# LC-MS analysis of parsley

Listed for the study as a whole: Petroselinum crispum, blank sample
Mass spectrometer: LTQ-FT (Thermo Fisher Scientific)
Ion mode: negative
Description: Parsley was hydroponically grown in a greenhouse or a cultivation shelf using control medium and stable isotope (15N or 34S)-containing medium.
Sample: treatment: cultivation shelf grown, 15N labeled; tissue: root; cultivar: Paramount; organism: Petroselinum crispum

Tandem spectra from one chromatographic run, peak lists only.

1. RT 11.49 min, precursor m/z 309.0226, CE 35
Dominant (50-100%): 290.9405
Minor (5-20%): 210.9997, 225.0036
Trace (0-5%): 173.0865, 188.9950

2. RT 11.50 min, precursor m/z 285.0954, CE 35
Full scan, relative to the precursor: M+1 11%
Dominant (50-100%): 104.9656, 266.9184
Major (20-50%): 238.9370
Minor (5-20%): 195.0556, 200.9580, 224.9621, 257.1343
Trace (0-5%): 149.0421, 167.9262, 241.2132

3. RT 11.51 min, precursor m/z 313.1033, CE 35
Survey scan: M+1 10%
Dominant (50-100%): 132.9363, 177.0173, 295.0034
Major (20-50%): 229.1247, 244.9138, 276.9995
Minor (5-20%): 115.0943, 214.9607, 237.1400, 241.0314

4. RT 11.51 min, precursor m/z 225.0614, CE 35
Dominant (50-100%): 179.0006

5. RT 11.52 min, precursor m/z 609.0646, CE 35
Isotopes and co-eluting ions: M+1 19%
Dominant (50-100%): 386.9769
Major (20-50%): 283.0894, 405.0565
Minor (5-20%): 273.0311, 307.0712, 325.0779, 363.1574, 404.2271, 511.2742
Trace (0-5%): 301.1066

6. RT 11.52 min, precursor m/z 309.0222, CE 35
Dominant (50-100%): 290.9971
Major (20-50%): 211.0402
Minor (5-20%): 224.9808
Trace (0-5%): 237.2404, 262.8398

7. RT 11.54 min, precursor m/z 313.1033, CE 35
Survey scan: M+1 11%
Dominant (50-100%): 132.9410
Minor (5-20%): 115.0348, 214.9785
Trace (0-5%): 294.9558

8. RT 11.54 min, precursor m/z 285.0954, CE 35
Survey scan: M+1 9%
Dominant (50-100%): 266.9904
Major (20-50%): 105.0628
Minor (5-20%): 211.1204, 224.9737
Trace (0-5%): 147.0847, 168.8950, 213.0095, 223.0184, 238.9246, 249.1434

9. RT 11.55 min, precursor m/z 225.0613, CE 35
Dominant (50-100%): 178.9975
Trace (0-5%): 88.9433

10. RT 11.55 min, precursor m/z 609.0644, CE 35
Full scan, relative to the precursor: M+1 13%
Dominant (50-100%): 387.0435, 405.1328
Major (20-50%): 283.0381, 363.0160
Minor (5-20%): 272.9897, 325.1498, 386.2452, 404.1992, 511.3112
Trace (0-5%): 307.0784

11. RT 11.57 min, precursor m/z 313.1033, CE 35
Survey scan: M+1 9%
Dominant (50-100%): 132.9755, 215.1607
Major (20-50%): 295.0587
Minor (5-20%): 115.0392, 184.9483, 225.1291, 245.2423, 253.2363, 269.0534, 270.8879

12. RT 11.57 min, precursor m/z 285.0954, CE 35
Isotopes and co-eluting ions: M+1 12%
Dominant (50-100%): 267.0167
Minor (5-20%): 147.0710, 168.8227, 211.1447, 224.9986
Trace (0-5%): 240.7979

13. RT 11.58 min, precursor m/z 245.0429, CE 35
Dominant (50-100%): 153.0030
Minor (5-20%): 170.9834
Trace (0-5%): 96.9622

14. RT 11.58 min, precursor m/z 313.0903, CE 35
Dominant (50-100%): 132.9344, 215.0494
Major (20-50%): 295.0695
Minor (5-20%): 115.0567, 141.0741, 177.0267, 224.9413, 241.0743, 267.1949
Trace (0-5%): 135.0643

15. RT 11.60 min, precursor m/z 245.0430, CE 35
Dominant (50-100%): 152.9200
Minor (5-20%): 171.0200
Trace (0-5%): 96.9306

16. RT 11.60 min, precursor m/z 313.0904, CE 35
Dominant (50-100%): 214.9683
Major (20-50%): 132.9834
Minor (5-20%): 114.9971, 185.0569, 207.0914, 240.9632, 245.1227, 257.1008, 267.0574, 295.0478

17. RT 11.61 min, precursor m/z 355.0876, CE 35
Dominant (50-100%): 175.0272
Minor (5-20%): 113.0227, 131.0000
Trace (0-5%): 157.0030, 294.9958

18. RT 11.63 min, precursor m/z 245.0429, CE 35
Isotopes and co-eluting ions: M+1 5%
Dominant (50-100%): 152.9032
Minor (5-20%): 96.8555, 171.0076

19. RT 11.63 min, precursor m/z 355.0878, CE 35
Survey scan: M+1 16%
Dominant (50-100%): 174.9568
Minor (5-20%): 112.9606, 131.0241, 157.0026
Trace (0-5%): 295.1001

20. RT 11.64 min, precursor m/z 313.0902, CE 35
Dominant (50-100%): 215.1431, 266.9917
Major (20-50%): 184.8501, 295.0509
Minor (5-20%): 182.9792, 202.1386, 223.2719, 241.0439, 251.1346, 269.1109

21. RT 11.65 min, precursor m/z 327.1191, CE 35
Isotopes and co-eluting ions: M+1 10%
Dominant (50-100%): 133.0645, 147.0171, 267.0448, 308.9220
Major (20-50%): 190.8990, 229.0057, 236.9374, 264.9861
Minor (5-20%): 96.9831, 280.9034

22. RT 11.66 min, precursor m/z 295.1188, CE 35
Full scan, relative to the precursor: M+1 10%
Dominant (50-100%): 146.9435
Trace (0-5%): 114.9952, 129.1742, 187.2318, 205.1815, 215.2333, 251.1689, 277.0076

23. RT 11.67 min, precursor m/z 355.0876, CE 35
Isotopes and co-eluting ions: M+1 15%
Dominant (50-100%): 174.9414
Minor (5-20%): 113.0013, 130.9962
Trace (0-5%): 156.9985, 295.1747

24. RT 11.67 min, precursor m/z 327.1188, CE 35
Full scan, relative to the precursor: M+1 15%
Dominant (50-100%): 147.0259
Major (20-50%): 96.9075, 133.0424, 229.0463, 237.2187, 309.0107
Minor (5-20%): 239.1646, 267.0727, 285.2079, 286.0293

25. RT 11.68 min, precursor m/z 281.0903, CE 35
Dominant (50-100%): 243.1639, 263.0059
Major (20-50%): 96.8970, 132.8935
Minor (5-20%): 88.8829, 151.1361, 200.9904, 208.8724, 234.9885

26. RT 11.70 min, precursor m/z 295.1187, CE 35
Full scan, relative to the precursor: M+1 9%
Dominant (50-100%): 147.0591
Trace (0-5%): 129.0530

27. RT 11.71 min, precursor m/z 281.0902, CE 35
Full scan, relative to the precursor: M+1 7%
Dominant (50-100%): 96.8822, 243.1993, 263.0172
Major (20-50%): 169.0554, 178.9504
Minor (5-20%): 201.0357, 207.1419, 237.2471, 249.0071, 260.9240

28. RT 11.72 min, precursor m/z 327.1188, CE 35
Dominant (50-100%): 147.0183
Major (20-50%): 228.9951
Minor (5-20%): 132.9418, 191.1655, 238.9317, 309.9446
Trace (0-5%): 236.9013, 281.2642, 289.1301, 291.1264

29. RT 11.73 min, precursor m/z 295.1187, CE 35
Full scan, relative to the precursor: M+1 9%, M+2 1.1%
Dominant (50-100%): 146.9942
Trace (0-5%): 129.0420

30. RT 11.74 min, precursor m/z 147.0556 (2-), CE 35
Dominant (50-100%): 128.9829
Minor (5-20%): 111.0200

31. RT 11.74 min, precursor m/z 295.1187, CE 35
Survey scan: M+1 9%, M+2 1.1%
Dominant (50-100%): 147.1538, 148.0786
Trace (0-5%): 111.0381, 134.0133, 248.0712, 278.0917

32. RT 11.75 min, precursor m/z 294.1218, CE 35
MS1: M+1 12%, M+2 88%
Dominant (50-100%): 145.9424, 147.0656
Minor (5-20%): 129.1447
Trace (0-5%): 127.8826, 251.0826

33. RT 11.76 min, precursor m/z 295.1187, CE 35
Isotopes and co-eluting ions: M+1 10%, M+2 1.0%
Dominant (50-100%): 146.9944, 148.0657
Minor (5-20%): 130.1033
Trace (0-5%): 129.1506, 252.0515

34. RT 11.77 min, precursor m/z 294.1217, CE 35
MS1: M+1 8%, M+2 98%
Dominant (50-100%): 147.1269
Major (20-50%): 195.2172
Minor (5-20%): 129.1664, 231.9660

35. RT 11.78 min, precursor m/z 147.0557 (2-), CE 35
Dominant (50-100%): 128.9312
Trace (0-5%): 110.9878

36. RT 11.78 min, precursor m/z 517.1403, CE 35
Dominant (50-100%): 175.0308
Minor (5-20%): 156.9651, 457.2437
Trace (0-5%): 499.2249

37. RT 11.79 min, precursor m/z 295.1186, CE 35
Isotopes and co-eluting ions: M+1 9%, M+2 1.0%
Dominant (50-100%): 146.9871, 148.0576
Trace (0-5%): 161.9792

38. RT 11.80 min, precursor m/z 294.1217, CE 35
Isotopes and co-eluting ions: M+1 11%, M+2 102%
Dominant (50-100%): 198.1794, 267.1877
Major (20-50%): 204.2332, 250.0842

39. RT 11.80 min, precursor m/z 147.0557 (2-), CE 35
Dominant (50-100%): 128.9434
Minor (5-20%): 111.0059

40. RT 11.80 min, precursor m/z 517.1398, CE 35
Dominant (50-100%): 174.9664
Minor (5-20%): 156.9055, 457.4027
Trace (0-5%): 499.0766

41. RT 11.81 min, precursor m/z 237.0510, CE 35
Dominant (50-100%): 89.0401, 218.8992
Minor (5-20%): 103.0101

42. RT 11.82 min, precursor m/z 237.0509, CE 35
Dominant (50-100%): 88.8200, 177.0983, 193.0363
Minor (5-20%): 147.0717

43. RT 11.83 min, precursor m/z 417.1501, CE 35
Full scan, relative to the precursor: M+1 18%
Dominant (50-100%): 269.0492
Major (20-50%): 399.2260
Minor (5-20%): 131.1536, 208.9573, 245.0542, 251.1959
Trace (0-5%): 148.9962, 214.8202, 333.3865, 344.7317

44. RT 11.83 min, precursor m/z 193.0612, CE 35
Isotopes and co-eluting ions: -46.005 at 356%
Dominant (50-100%): 131.1055, 175.2001
Major (20-50%): 88.9538, 118.9944, 149.1045
Minor (5-20%): 94.9312, 103.1424, 147.0587, 162.9563

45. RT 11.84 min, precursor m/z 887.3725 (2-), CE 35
Dominant (50-100%): 679.0193
Major (20-50%): 721.1442, 739.0246, 751.5471
Minor (5-20%): 619.3251, 692.2802

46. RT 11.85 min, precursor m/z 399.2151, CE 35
Dominant (50-100%): 147.0317
Minor (5-20%): 128.9396

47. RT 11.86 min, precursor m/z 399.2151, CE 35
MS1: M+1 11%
Dominant (50-100%): 147.0154
Minor (5-20%): 128.9833

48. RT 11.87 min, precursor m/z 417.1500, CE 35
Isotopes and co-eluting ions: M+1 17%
Dominant (50-100%): 269.0711
Minor (5-20%): 179.1980, 233.2102, 399.1998
Trace (0-5%): 129.1432, 149.1619, 209.1168, 251.0286, 329.0084, 362.0543

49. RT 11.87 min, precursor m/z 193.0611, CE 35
Dominant (50-100%): 113.0938, 118.9819
Major (20-50%): 148.9824, 157.0943, 174.9230

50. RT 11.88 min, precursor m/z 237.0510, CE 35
Dominant (50-100%): 89.0463, 219.1469
Major (20-50%): 96.9811, 181.1726

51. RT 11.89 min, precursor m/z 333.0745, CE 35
Dominant (50-100%): 146.9724
Minor (5-20%): 129.0033
Trace (0-5%): 110.9234, 152.9564, 241.0610

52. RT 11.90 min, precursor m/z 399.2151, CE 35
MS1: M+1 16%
Dominant (50-100%): 146.9886
Minor (5-20%): 129.0373
Trace (0-5%): 146.1827

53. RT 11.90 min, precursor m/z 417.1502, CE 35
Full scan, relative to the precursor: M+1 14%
Dominant (50-100%): 269.0706
Major (20-50%): 251.0810
Minor (5-20%): 149.1347, 244.9280, 267.9165, 287.2468, 329.1885, 333.2353, 387.8067, 399.4301

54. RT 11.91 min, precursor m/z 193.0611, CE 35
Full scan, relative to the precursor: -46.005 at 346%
Dominant (50-100%): 102.8869, 112.9928, 130.9489
Major (20-50%): 164.8000
Minor (5-20%): 70.8873, 163.1058

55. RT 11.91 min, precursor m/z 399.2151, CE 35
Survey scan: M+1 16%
Dominant (50-100%): 147.0716
Major (20-50%): 148.0836
Minor (5-20%): 128.9847
Trace (0-5%): 130.1633, 149.0218

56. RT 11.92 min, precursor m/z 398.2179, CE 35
Dominant (50-100%): 146.6031
Major (20-50%): 327.0836, 380.0889

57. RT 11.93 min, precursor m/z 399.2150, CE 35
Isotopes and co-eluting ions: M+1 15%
Dominant (50-100%): 147.0097, 148.0494
Major (20-50%): 128.9650
Trace (0-5%): 302.1208

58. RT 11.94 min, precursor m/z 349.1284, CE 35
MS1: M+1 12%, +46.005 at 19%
Dominant (50-100%): 147.0002, 313.1053, 331.0335
Minor (5-20%): 251.2013, 303.1802
Trace (0-5%): 201.1195, 218.9231, 331.9702

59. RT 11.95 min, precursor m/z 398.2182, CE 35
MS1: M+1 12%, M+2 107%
Dominant (50-100%): 146.0968, 147.2430
Major (20-50%): 268.3059, 380.3874

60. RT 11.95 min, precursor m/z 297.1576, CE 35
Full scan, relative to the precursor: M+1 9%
Dominant (50-100%): 146.9742
Major (20-50%): 149.0591
Trace (0-5%): 182.9647, 195.1077, 208.8838, 279.1059

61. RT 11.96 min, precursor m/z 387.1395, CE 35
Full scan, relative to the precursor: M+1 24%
Dominant (50-100%): 239.0143
Minor (5-20%): 146.9808, 149.0004, 341.1711
Trace (0-5%): 131.0154, 179.0233

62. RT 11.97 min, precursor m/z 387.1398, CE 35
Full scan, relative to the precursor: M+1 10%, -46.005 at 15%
Dominant (50-100%): 238.9976
Minor (5-20%): 146.9738, 149.0264, 341.2051
Trace (0-5%): 179.0399, 220.9514

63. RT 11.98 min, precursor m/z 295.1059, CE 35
Dominant (50-100%): 146.9430
Trace (0-5%): 128.9682

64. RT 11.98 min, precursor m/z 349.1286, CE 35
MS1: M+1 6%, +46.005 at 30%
Dominant (50-100%): 313.0407, 331.1385
Major (20-50%): 146.9963
Minor (5-20%): 128.9465, 251.1295
Trace (0-5%): 305.1650

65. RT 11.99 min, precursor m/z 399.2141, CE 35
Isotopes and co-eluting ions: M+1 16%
Dominant (50-100%): 147.0550, 148.0330
Major (20-50%): 129.0038
Minor (5-20%): 146.1480, 252.1465, 259.0846, 316.2731, 382.4520
Trace (0-5%): 179.0860, 222.1307

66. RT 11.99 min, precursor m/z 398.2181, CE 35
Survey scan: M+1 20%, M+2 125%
Dominant (50-100%): 129.0215, 146.8175, 300.1060
Major (20-50%): 380.2599

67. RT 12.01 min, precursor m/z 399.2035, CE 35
Dominant (50-100%): 146.9508
Minor (5-20%): 129.0482

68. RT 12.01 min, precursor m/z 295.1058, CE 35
Dominant (50-100%): 147.0718
Trace (0-5%): 128.9861, 223.1067

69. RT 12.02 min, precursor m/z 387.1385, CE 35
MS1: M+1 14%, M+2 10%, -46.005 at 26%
Dominant (50-100%): 239.0387
Major (20-50%): 146.9305
Minor (5-20%): 149.0000, 341.1914, 369.0904
Trace (0-5%): 118.9792, 128.9981, 179.0239, 273.0964, 368.4250

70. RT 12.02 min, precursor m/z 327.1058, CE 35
Dominant (50-100%): 146.9886
Minor (5-20%): 129.0226, 193.0013, 267.2287
Trace (0-5%): 110.9157, 132.8929, 145.9299, 229.0033, 309.2763, 310.0200

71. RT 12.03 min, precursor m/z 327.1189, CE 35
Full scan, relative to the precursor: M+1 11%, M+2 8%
Dominant (50-100%): 146.9861
Trace (0-5%): 129.0284, 192.9398, 257.0361, 310.9626

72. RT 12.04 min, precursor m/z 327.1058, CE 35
Dominant (50-100%): 147.1141, 309.2437
Major (20-50%): 164.8466, 267.1370, 282.9324, 310.1102
Minor (5-20%): 150.9944, 237.0182, 272.7343, 291.0995

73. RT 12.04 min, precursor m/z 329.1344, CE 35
Dominant (50-100%): 146.9663
Minor (5-20%): 128.9395

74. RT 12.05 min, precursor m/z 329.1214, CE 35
Dominant (50-100%): 147.0037
Minor (5-20%): 128.9566

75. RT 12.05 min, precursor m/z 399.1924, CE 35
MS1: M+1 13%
Dominant (50-100%): 301.0471
Major (20-50%): 147.0478, 221.0458, 309.0598, 381.1487
Minor (5-20%): 245.0640, 290.6947, 299.1932, 338.8709, 354.8399

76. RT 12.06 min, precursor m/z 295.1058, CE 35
Dominant (50-100%): 223.0574, 277.1131
Major (20-50%): 129.0765, 133.0228, 187.0605, 215.0331
Minor (5-20%): 101.0290, 170.9382, 252.8944, 265.2377

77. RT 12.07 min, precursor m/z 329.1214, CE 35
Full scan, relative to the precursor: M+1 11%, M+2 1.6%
Dominant (50-100%): 146.9890
Minor (5-20%): 129.0222

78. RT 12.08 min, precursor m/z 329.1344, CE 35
Dominant (50-100%): 146.9802
Minor (5-20%): 129.0641

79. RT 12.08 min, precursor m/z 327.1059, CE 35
Dominant (50-100%): 184.1419, 309.1109
Major (20-50%): 118.9102, 183.2255, 207.0658

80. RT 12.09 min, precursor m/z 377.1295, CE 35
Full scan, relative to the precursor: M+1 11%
Dominant (50-100%): 195.0387
Trace (0-5%): 341.1493

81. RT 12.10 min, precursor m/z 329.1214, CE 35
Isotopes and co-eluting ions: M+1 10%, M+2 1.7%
Dominant (50-100%): 146.9884
Minor (5-20%): 129.0735

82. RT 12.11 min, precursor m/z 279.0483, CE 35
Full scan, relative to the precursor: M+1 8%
Dominant (50-100%): 96.8876
Trace (0-5%): 78.8950

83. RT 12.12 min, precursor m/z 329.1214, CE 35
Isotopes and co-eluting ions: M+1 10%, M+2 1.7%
Dominant (50-100%): 147.0072
Major (20-50%): 148.0487
Minor (5-20%): 128.8825
Trace (0-5%): 312.0175

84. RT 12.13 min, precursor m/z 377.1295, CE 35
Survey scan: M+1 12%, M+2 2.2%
Dominant (50-100%): 195.0669
Trace (0-5%): 179.0456

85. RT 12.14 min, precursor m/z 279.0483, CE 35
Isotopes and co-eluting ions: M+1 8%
Dominant (50-100%): 78.9134
Minor (5-20%): 233.0475, 260.1199
Trace (0-5%): 261.1878

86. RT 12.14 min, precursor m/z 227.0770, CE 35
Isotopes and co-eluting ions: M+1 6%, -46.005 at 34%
Dominant (50-100%): 181.0822

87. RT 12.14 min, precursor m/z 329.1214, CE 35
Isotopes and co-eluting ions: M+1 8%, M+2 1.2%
Dominant (50-100%): 147.0107, 148.0359
Minor (5-20%): 128.9713, 312.1282

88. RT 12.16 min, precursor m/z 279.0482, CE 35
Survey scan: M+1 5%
Dominant (50-100%): 96.8500
Trace (0-5%): 78.8456

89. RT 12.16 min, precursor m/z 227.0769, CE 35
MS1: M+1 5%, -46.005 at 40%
Dominant (50-100%): 181.0045

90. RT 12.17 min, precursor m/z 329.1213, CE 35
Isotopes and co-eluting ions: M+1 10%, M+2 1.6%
Dominant (50-100%): 147.0225
Major (20-50%): 148.0539
Trace (0-5%): 130.0103, 181.0412, 312.2070

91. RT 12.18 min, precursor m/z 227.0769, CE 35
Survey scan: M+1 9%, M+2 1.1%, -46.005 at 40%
Dominant (50-100%): 181.0013

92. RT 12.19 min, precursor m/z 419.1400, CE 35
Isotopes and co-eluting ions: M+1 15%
Dominant (50-100%): 401.0845
Major (20-50%): 193.1254, 237.0720
Minor (5-20%): 146.9163, 282.9998, 316.9742, 331.4062
Trace (0-5%): 215.0241, 232.8397, 398.8950

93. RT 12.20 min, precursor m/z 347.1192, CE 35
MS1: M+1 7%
Dominant (50-100%): 164.9730
Major (20-50%): 328.9908
Minor (5-20%): 310.9998
Trace (0-5%): 181.0902, 302.9984

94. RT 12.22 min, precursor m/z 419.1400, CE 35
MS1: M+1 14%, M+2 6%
Dominant (50-100%): 237.0919, 401.0232
Major (20-50%): 148.1252, 283.0075
Minor (5-20%): 181.1835, 245.1581, 269.0088, 286.9950, 342.9965, 346.9449

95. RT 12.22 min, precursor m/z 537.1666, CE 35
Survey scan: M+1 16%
Dominant (50-100%): 325.1526
Minor (5-20%): 355.1372
Trace (0-5%): 211.1620, 388.8873, 519.0386

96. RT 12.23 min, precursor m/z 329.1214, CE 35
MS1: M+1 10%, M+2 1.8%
Dominant (50-100%): 147.0383, 147.9297
Minor (5-20%): 129.0557
Trace (0-5%): 129.9313, 312.0820

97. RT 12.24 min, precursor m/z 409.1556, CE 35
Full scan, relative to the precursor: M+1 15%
Dominant (50-100%): 184.9722
Major (20-50%): 236.9632, 261.0078
Minor (5-20%): 182.8865, 273.2216, 311.1956, 333.0751, 337.1104, 365.1359, 391.1777

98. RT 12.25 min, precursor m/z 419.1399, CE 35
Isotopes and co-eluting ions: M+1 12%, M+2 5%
Dominant (50-100%): 237.0761, 331.3333, 401.1581
Major (20-50%): 129.1560, 283.2842, 293.1582, 316.8409, 383.3229
Minor (5-20%): 275.0647, 388.9168

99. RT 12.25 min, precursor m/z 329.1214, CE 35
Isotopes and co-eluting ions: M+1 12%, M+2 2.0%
Dominant (50-100%): 147.0024, 147.9670
Minor (5-20%): 128.9912, 129.9454
Trace (0-5%): 182.1156

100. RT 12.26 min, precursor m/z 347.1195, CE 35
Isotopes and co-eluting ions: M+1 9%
Dominant (50-100%): 165.0203
Minor (5-20%): 329.1017
Trace (0-5%): 181.0852, 300.9380, 303.0473
